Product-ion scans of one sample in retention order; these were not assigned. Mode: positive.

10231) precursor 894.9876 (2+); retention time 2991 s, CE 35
m/z,int
1477.819,144
1476.783,215
1320.599,207
812.742,639
810.193,917
803.877,201
739.131,999
730.703,275
654.174,138
469.345,214

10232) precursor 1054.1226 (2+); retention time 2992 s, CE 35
m/z,int
1667.997,250
1462.015,336
1460.979,324
1152.851,290
1151.783,437
995.922,999
956.538,292
941.307,270
939.743,595
939.067,356

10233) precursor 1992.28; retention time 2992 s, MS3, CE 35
m/z,int
1988.458,462
1981.467,859
1980.033,328
1979.044,939
1977.702,430
1967.918,856
1965.238,999
1959.609,503
1958.278,501
1947.263,419

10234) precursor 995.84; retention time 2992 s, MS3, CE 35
m/z,int
981.866,722
970.527,665
939.254,999
882.553,474
850.336,693
841.301,374
824.678,472
729.078,292
727.986,384
671.904,443

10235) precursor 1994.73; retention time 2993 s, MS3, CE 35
m/z,int
1992.848,225
1991.635,150
1989.606,482
1977.999,804
1970.571,194
1969.587,160
1961.964,999
1961.327,191
1959.914,286
1941.447,228

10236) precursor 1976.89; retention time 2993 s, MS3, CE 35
m/z,int
1961.939,208
1961.333,795
1959.831,306
1957.984,282
1948.437,149
1945.338,999
1936.837,148
1915.241,289
1904.405,414
1890.179,166

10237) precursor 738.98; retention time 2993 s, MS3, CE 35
m/z,int
725.211,999
722.160,335
721.425,245
716.341,359
682.500,313
680.818,441
654.073,705
633.257,296
625.149,386
355.200,309

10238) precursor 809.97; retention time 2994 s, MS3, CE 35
m/z,int
792.874,999
750.893,157
728.741,415
681.468,217
670.978,465
662.736,208
653.952,312
582.664,240
497.385,215
426.466,179

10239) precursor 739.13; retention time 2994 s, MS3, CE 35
m/z,int
730.494,281
725.090,808
722.481,327
721.496,358
716.382,708
682.512,999
681.611,241
674.135,239
654.056,650
617.100,131

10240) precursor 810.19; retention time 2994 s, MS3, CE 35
m/z,int
792.869,326
727.674,665
713.919,106
654.068,999
646.036,120
644.987,146
640.098,110
628.549,89
597.436,66
469.286,201

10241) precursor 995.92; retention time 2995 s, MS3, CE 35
m/z,int
981.545,196
978.878,182
973.730,347
946.302,248
939.318,999
931.646,415
867.505,312
849.301,472
794.151,212
769.486,196

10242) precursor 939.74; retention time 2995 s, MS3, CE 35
m/z,int
883.280,646
882.391,999
857.606,547
848.744,719
841.348,912
789.448,574
788.787,862
753.406,652
731.478,592
728.979,631

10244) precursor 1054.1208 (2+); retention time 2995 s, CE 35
m/z,int
1954.536,314
1666.943,266
1462.105,208
1461.038,537
1152.835,225
1151.738,458
1094.697,233
995.814,999
956.511,301
939.260,943

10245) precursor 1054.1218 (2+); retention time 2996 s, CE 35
m/z,int
1998.401,422
1981.611,226
1666.988,471
1460.909,771
1151.785,689
1094.716,303
1013.555,225
995.633,999
956.566,410
939.079,800

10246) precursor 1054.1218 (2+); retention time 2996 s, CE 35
m/z,int
1981.458,945
1667.947,400
1462.009,526
1460.995,404
1152.777,451
1151.786,462
996.637,462
995.915,999
956.555,385
939.448,932

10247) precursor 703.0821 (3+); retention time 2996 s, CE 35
m/z,int
1998.400,65
1976.737,211
1938.601,50
1922.416,110
995.754,566
939.256,985
834.242,209
664.166,999
626.493,140
588.781,52

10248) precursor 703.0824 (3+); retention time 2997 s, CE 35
m/z,int
1997.531,93
1983.428,141
1960.350,59
1945.447,62
1920.287,52
995.619,612
939.087,975
834.111,264
664.118,999
626.345,151

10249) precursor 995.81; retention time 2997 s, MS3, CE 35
m/z,int
981.935,999
973.002,318
970.672,465
939.760,653
939.127,474
883.230,380
869.398,346
851.606,315
849.285,369
841.047,605

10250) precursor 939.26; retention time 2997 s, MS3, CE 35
m/z,int
925.207,999
917.403,423
882.953,205
841.106,259
826.925,231
810.651,272
776.261,403
738.542,195
728.676,194
534.417,182

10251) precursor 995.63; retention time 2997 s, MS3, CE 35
m/z,int
981.595,643
939.000,999
931.232,537
930.276,224
914.355,248
883.813,347
792.454,204
785.679,264
719.461,388
711.298,262

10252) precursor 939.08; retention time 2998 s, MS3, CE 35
m/z,int
925.062,789
917.344,505
882.769,977
874.451,999
868.057,496
857.791,919
848.869,718
788.718,485
729.169,720
728.067,517

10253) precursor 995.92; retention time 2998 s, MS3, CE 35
m/z,int
973.336,681
939.178,679
869.421,784
867.518,591
858.201,469
851.561,594
784.708,549
729.359,999
728.019,841
719.785,474

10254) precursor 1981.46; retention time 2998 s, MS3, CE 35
m/z,int
1976.770,282
1968.264,359
1961.219,999
1960.616,273
1946.209,322
1945.029,157
1940.205,127
1927.057,159
1910.344,329
1871.395,127

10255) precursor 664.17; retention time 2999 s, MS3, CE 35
m/z,int
647.392,47
627.325,45
626.347,999
617.140,92
605.483,46
589.544,39
588.826,439
518.032,57
489.443,77
433.082,75

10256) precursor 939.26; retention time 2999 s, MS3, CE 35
m/z,int
930.494,381
925.758,390
925.029,999
921.668,678
882.903,587
874.917,632
841.431,538
812.478,476
810.390,550
728.995,446

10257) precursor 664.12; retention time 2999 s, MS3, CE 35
m/z,int
626.975,75
626.331,999
619.066,53
617.146,114
588.594,188
574.278,54
556.353,97
517.967,70
498.665,46
324.560,84

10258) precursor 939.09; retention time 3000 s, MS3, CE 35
m/z,int
925.188,999
921.640,575
916.569,481
889.325,317
882.676,666
874.789,362
868.515,454
857.521,522
810.695,378
796.549,476

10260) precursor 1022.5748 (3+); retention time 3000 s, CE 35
m/z,int
1997.564,387
1915.030,419
1418.591,413
1313.461,999
1162.741,539
1084.784,447
986.727,538
983.784,360
958.031,642
945.981,381

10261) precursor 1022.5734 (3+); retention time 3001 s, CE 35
m/z,int
1418.619,545
1313.996,825
1313.328,582
1163.511,465
1162.792,642
1151.827,442
1084.795,602
986.777,726
983.859,829
958.272,999

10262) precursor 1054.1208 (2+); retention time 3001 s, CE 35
m/z,int
1667.074,273
1461.957,214
1460.948,457
1264.839,190
1151.833,546
1094.699,209
995.825,999
956.543,269
939.292,868
898.657,181

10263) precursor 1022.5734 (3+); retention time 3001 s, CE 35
m/z,int
1418.717,425
1313.629,999
1163.524,598
1085.183,433
987.031,740
983.966,807
958.708,623
958.079,449
946.475,422
803.691,377

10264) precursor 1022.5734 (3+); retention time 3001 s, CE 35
m/z,int
1998.982,285
1998.093,302
1995.846,718
1991.036,999
1988.706,986
1980.086,856
1960.282,394
1959.457,665
1956.645,566
1904.176,276

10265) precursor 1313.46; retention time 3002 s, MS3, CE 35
m/z,int
1300.138,70
1299.328,999
1290.746,21
1278.076,44
1245.793,25
1232.638,26
1225.743,20
1149.800,43
1038.382,23

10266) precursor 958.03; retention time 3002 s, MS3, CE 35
m/z,int
940.733,436
935.310,274
920.222,659
914.428,326
904.641,393
901.357,541
892.597,999
803.555,282
794.393,308
698.483,322

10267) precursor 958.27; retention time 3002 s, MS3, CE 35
m/z,int
944.437,999
940.444,486
922.684,747
893.603,649
886.977,389
835.621,386
747.635,488
729.941,484
690.536,493
626.238,370

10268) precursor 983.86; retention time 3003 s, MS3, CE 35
m/z,int
968.478,829
958.281,422
949.604,388
946.307,789
939.897,699
923.536,999
903.653,422
902.458,554
888.438,618
726.247,414

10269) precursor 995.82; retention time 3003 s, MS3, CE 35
m/z,int
981.746,999
974.407,258
939.046,821
864.689,335
845.740,292
841.496,420
731.487,324
729.359,299
727.985,410
672.491,404

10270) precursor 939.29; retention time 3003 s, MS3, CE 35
m/z,int
925.235,999
882.853,377
868.271,213
858.237,253
848.704,199
841.010,229
784.432,326
719.983,211
672.787,372
602.608,235

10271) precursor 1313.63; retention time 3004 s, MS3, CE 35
m/z,int
1299.614,999
1291.505,158
1240.475,32
1238.834,21
1207.750,23
1172.148,24
1170.055,26
1021.939,28
963.771,28
920.979,41

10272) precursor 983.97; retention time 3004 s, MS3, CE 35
m/z,int
958.286,381
947.118,386
940.463,999
930.223,633
926.300,653
873.809,967
866.814,565
690.595,519
536.841,504
497.433,460

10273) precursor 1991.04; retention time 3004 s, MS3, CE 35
m/z,int
1988.408,999
1986.334,213
1969.737,336
1967.893,493
1959.090,445
1957.955,197
1937.050,331
1918.267,162
1904.849,182
1893.463,155

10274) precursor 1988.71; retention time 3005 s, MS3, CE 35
m/z,int
1984.995,999
1981.165,838
1980.326,307
1970.759,248
1967.774,355
1960.987,426
1958.141,360
1947.752,263
1917.556,637
1878.652,250

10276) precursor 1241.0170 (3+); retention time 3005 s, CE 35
m/z,int
1985.977,563
1641.729,543
1641.051,680
1460.992,573
1412.548,765
1314.412,601
1285.901,999
1202.213,575
1164.614,887
1131.086,714

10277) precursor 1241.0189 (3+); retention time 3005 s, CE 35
m/z,int
1997.312,553
1641.035,932
1490.427,866
1460.977,459
1412.404,506
1314.160,477
1285.729,699
1202.069,459
1164.380,450
1131.151,999

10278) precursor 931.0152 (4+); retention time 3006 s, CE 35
m/z,int
1998.460,123
1989.164,187
1314.295,153
1285.834,127
1229.268,178
1164.404,728
1131.103,175
1094.428,388
901.885,999
876.560,175

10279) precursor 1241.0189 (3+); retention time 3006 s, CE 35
m/z,int
1641.324,853
1491.047,659
1412.481,484
1285.971,999
1202.374,636
1164.736,599
1151.794,410
1131.795,605
1131.094,500
1094.758,403

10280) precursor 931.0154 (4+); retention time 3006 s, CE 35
m/z,int
1999.679,332
1993.630,999
1992.131,518
1986.821,447
1980.184,221
1973.186,302
1967.290,326
1949.412,514
1941.260,429
1831.437,181

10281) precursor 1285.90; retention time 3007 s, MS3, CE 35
m/z,int
1267.444,237
1263.560,999
1261.781,380
1258.537,296
1250.143,211
1247.501,319
1207.751,219
1043.502,416
939.454,232
889.500,413

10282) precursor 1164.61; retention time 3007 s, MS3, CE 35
m/z,int
1130.941,642
1126.428,999
1125.614,966
1102.331,502
1091.898,697
1088.751,447
1079.873,665
1078.118,693
921.577,385
789.601,377

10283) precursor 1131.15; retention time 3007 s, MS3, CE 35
m/z,int
1116.925,369
1113.691,405
1104.999,321
1074.189,296
1072.828,245
1037.388,999
1026.030,370
966.616,245
946.393,224
902.052,435

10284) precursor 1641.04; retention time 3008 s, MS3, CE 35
m/z,int
1626.851,999
1619.079,208
1618.170,303
1593.139,75
1567.355,113
1490.540,317
1080.306,92
1020.972,86
927.549,156
556.278,93

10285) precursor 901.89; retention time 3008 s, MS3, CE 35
m/z,int
882.533,999
873.701,494
857.734,390
843.537,242
801.141,433
672.657,697
658.572,299
518.034,926
512.500,240
489.703,396

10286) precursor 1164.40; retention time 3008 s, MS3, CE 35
m/z,int
1144.810,695
1144.155,999
1131.146,996
1107.643,741
1088.506,619
981.542,885
921.421,573
917.538,818
864.780,942
811.823,850

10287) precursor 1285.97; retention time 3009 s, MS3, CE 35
m/z,int
1272.046,466
1236.576,801
1226.826,999
1221.286,447
1203.575,430
1187.537,391
1163.790,485
1139.473,509
1092.719,351
888.656,657

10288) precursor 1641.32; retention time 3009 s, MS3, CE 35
m/z,int
1627.189,999
1618.696,48
1606.074,31
1605.414,48
1598.016,58
1562.654,65
1481.640,40
1440.260,33
1250.979,52
927.743,35

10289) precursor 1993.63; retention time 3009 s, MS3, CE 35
m/z,int
1983.157,634
1977.537,460
1975.834,999
1970.691,325
1969.219,418
1956.111,386
1954.362,604
1922.048,629
1896.135,316
1890.002,300

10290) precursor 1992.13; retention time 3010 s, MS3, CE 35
m/z,int
1989.822,999
1988.236,579
1974.606,445
1971.752,492
1965.865,301
1960.442,817
1944.082,283
1919.188,354
1917.274,262
1873.171,337

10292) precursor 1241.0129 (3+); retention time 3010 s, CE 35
m/z,int
1641.520,532
1490.703,772
1461.000,399
1412.445,553
1314.465,536
1285.881,871
1202.288,621
1164.490,529
1151.832,488
1131.315,999

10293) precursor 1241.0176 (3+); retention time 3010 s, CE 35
m/z,int
1640.974,999
1490.450,871
1460.918,533
1412.274,655
1314.228,559
1285.724,995
1202.011,699
1164.341,652
1151.775,543
1131.118,958

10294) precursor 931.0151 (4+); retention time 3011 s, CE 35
m/z,int
1995.294,282
1993.700,126
1981.962,175
1975.562,172
1229.204,137
1164.494,675
1131.239,183
1094.287,239
994.018,209
901.854,999

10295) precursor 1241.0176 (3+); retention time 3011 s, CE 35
m/z,int
1642.027,364
1641.333,781
1490.907,834
1412.567,407
1314.851,417
1285.980,908
1202.481,525
1164.693,495
1151.788,427
1131.399,999

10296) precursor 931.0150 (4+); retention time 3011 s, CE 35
m/z,int
1996.293,999
1994.047,280
1990.915,427
1989.338,165
1976.699,176
1965.888,164
1926.253,193
1894.309,206
1164.592,253
901.887,361

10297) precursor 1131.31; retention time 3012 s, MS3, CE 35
m/z,int
1117.332,749
1108.667,812
1045.934,999
1043.077,719
1037.528,943
946.923,978
870.346,611
731.562,672
690.259,688
628.312,661

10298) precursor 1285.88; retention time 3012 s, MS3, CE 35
m/z,int
1268.602,999
1192.381,611
1100.383,555
1020.901,808
1019.553,593
981.752,706
888.662,493
877.939,741
575.476,586
567.261,531

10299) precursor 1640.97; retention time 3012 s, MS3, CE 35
m/z,int
1626.895,999
1618.766,212
1611.615,84
1610.771,72
1567.692,88
1518.984,99
1499.324,90
1490.313,120
1360.034,80
711.459,102

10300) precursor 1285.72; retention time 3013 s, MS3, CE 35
m/z,int
1271.864,436
1263.776,658
1237.128,999
1229.155,588
1226.567,437
1216.749,443
1165.127,666
1114.664,370
948.816,344
491.937,536

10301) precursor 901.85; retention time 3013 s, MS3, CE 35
m/z,int
876.489,617
874.168,694
864.508,999
826.393,725
805.658,954
762.899,678
753.639,635
616.026,664
517.959,737
472.116,799

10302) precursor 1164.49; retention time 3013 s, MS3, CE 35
m/z,int
1144.939,446
1131.084,999
1110.106,304
1098.660,621
1066.329,299
991.870,280
986.701,509
985.620,990
942.770,562
802.693,418

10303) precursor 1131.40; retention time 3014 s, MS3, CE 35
m/z,int
1109.181,655
1098.822,800
1057.351,507
1046.332,999
1035.476,490
1031.929,456
983.706,619
964.655,540
929.000,454
757.710,707

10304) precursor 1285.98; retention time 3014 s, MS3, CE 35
m/z,int
1230.410,999
1213.263,525
1190.115,606
1177.619,446
1174.238,535
1157.759,404
1141.605,513
1058.917,589
1054.230,585
959.552,635

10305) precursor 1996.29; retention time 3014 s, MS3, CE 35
m/z,int
1993.352,459
1992.334,588
1987.944,485
1983.232,643
1964.808,464
1961.641,630
1946.236,494
1936.872,394
1935.350,931
1854.998,999

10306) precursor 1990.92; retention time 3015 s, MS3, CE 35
m/z,int
1987.987,200
1983.744,265
1982.550,204
1976.501,999
1973.384,624
1969.525,444
1961.982,642
1958.429,462
1940.709,378
1889.105,191

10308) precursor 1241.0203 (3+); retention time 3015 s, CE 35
m/z,int
1641.278,905
1490.556,694
1460.974,326
1412.505,542
1314.416,483
1285.958,945
1202.284,575
1164.543,543
1151.808,350
1131.295,999

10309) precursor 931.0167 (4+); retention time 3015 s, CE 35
m/z,int
1969.897,458
1965.124,282
1947.819,171
1314.360,140
1164.456,550
1131.259,168
1094.552,413
994.086,233
901.828,999
876.713,145

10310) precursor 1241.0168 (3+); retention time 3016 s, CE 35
m/z,int
1991.816,424
1641.061,943
1490.450,773
1460.976,457
1412.257,555
1314.250,472
1285.776,999
1201.998,353
1151.824,519
1131.143,897

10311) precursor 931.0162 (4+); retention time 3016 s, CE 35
m/z,int
1997.521,659
1993.767,212
1987.945,289
1985.138,403
1980.394,999
1971.265,419
1953.155,348
1931.399,244
1164.688,254
901.974,439

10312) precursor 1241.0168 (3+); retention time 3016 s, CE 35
m/z,int
1642.028,292
1641.278,659
1490.697,539
1412.645,436
1286.406,539
1285.708,335
1202.411,460
1164.643,409
1151.770,361
1131.470,999

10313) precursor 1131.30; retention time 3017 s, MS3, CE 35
m/z,int
1098.608,907
1074.658,931
1066.755,847
1045.877,529
1017.743,491
975.598,615
863.471,999
831.017,484
787.712,509
764.164,445

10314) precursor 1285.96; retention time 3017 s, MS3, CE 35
m/z,int
1268.713,369
1247.828,588
1245.514,375
1227.135,999
1200.547,444
1196.980,511
1171.865,740
1139.038,373
1130.406,362
1026.980,362

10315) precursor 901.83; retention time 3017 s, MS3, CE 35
m/z,int
873.641,881
866.890,415
864.549,999
852.476,400
808.085,417
801.058,281
768.488,275
734.377,153
726.878,134
634.729,133

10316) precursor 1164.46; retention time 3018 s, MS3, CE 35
m/z,int
1131.180,420
1121.822,999
1098.958,701
1091.556,415
1079.400,454
1066.567,489
1061.304,325
1049.702,370
921.728,405
640.388,371

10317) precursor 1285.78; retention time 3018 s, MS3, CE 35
m/z,int
1247.920,834
1229.333,610
1226.850,472
1187.913,435
1185.804,449
1174.309,474
1131.071,578
1053.696,999
1026.921,679
888.779,447

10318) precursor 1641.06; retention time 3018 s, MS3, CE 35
m/z,int
1626.959,999
1618.772,194
1567.582,106
1566.881,96
1559.515,76
1499.661,75
1490.439,90
992.758,61
927.581,240
910.148,75

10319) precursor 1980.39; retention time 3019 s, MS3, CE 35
m/z,int
1975.757,516
1968.605,408
1966.002,999
1964.515,591
1960.249,441
1953.882,681
1951.658,344
1935.076,841
1921.474,567
1911.178,318

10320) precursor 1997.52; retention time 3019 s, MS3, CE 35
m/z,int
1980.020,420
1977.475,163
1971.717,262
1953.183,999
1939.232,169
1935.552,723
1924.377,197
1921.085,164
1898.067,442
1892.496,197

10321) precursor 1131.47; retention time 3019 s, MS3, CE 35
m/z,int
1109.018,765
1072.763,641
1046.158,999
1016.679,474
975.035,405
958.208,310
949.026,370
929.016,474
917.332,292
888.332,291

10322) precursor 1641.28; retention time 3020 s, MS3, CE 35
m/z,int
1626.962,999
1619.859,133
1591.545,74
1577.059,101
1567.793,87
1545.944,63
1519.154,79
1482.396,92
1302.167,63
992.713,59

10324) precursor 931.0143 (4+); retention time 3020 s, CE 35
m/z,int
1988.931,206
1968.959,410
1924.887,152
1906.970,206
1314.455,167
1229.313,181
1164.599,805
1131.323,203
1094.562,413
901.941,999

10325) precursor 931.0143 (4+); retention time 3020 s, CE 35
m/z,int
1998.061,160
1997.010,145
1979.011,240
1972.430,241
1314.580,138
1164.656,656
1131.421,144
1094.759,283
994.154,149
902.032,999

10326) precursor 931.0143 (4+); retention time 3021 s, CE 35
m/z,int
1997.641,177
1995.064,293
1981.139,212
1979.348,999
1977.693,644
1969.368,366
1959.028,257
1915.680,403
1877.097,157
1859.837,163

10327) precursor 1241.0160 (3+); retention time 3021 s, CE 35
m/z,int
1994.440,367
1642.158,748
1641.328,473
1490.779,611
1412.648,440
1314.546,382
1286.186,999
1202.964,475
1164.861,539
1131.864,746

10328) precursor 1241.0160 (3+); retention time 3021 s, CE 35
m/z,int
1991.133,999
1988.536,145
1979.733,113
1978.017,124
1969.601,373
1967.498,156
1959.263,347
1945.434,323
1918.642,125
1901.181,242

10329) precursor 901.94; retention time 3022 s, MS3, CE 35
m/z,int
882.568,999
876.586,951
873.730,717
864.489,473
857.554,634
845.727,252
838.436,463
820.042,227
800.875,827
697.739,259

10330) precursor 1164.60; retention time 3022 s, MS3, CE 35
m/z,int
1144.715,279
1131.202,999
1126.728,791
1099.470,337
1094.278,542
1074.580,412
1066.505,508
1045.925,406
1013.812,332
864.609,453

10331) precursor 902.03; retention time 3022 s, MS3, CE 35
m/z,int
883.325,301
882.579,385
873.685,999
866.336,323
864.417,799
859.164,647
857.602,708
831.333,402
730.152,408
517.905,353

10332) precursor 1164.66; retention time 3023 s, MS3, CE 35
m/z,int
1144.413,736
1131.363,999
1126.625,401
1107.888,778
1099.038,379
1094.280,671
1074.212,347
1066.417,321
916.344,317
864.538,314

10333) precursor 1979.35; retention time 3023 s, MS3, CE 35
m/z,int
1976.656,999
1973.359,195
1967.131,363
1964.447,200
1963.802,367
1950.661,137
1930.352,157
1920.919,313
1901.310,203
1883.451,119

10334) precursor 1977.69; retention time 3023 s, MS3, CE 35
m/z,int
1974.538,151
1972.810,105
1970.418,216
1957.737,201
1952.854,134
1946.187,119
1940.212,999
1930.208,166
1917.207,286
1817.919,108

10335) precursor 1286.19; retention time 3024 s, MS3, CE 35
m/z,int
1272.315,963
1226.916,473
1155.779,760
1140.125,439
1121.532,565
1081.305,543
1037.080,662
1034.822,478
1019.272,999
757.671,801

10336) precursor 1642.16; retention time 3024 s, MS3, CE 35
m/z,int
1627.711,999
1619.141,82
1611.641,78
1598.037,47
1597.297,42
1548.690,42
1518.912,73
1491.111,47
1261.103,41
993.025,73

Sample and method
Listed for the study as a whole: food metagenome, blank sample
Mass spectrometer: LTQ-FT (Thermo Fisher Scientific)
This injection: organism: food metagenome; food: Cheese (Parmesan)
Data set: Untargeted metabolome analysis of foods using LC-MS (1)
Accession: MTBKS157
